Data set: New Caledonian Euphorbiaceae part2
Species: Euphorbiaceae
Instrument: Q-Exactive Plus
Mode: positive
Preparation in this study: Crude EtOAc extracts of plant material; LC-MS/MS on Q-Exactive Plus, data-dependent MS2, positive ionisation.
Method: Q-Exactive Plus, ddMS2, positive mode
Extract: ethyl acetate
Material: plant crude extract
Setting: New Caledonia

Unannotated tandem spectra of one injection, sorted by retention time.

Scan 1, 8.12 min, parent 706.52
447.2387:6 706.5175:999

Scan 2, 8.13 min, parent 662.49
661.4851:999 662.4886:801

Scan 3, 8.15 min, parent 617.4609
617.4608:999

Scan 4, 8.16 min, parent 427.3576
95.0861:794 107.0859:489 109.1015:704 119.0858:535 121.1015:683 133.1014:741 135.1170:999 147.1170:652 161.1328:505 203.1796:685

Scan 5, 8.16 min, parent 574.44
455.3147:9 574.4373:999

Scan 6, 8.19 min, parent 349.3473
55.0551:399 57.0708:449 67.0550:402 69.0707:999 81.0706:759 83.0862:878 95.0862:739 97.1018:776 109.1017:509 121.1016:301

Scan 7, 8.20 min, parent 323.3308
57.0706:485 67.0549:214 69.0705:536 71.0862:347 81.0704:520 83.0860:473 95.0859:999 97.1016:392 109.1014:899 123.1169:429

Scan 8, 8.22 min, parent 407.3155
93.0704:200 105.0703:60 107.0860:400 109.1016:54 121.0651:115 133.1014:519 135.1170:173 161.0963:491 179.1069:999 180.1102:64

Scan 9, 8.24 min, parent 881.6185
81.0706:11 597.4324:14 881.6121:999

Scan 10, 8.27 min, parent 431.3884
57.0706:636 69.0705:595 71.0861:580 81.0703:579 95.0859:742 109.1015:490 159.1168:621 311.2945:999 312.2985:499 413.3782:539

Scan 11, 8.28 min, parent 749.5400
81.0705:10 95.0859:9 236.1498:16 351.2147:5 464.2560:11 474.3802:10 749.5332:999

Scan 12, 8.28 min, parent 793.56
81.0706:10 95.0861:12 107.0860:9 121.1013:7 793.5593:999
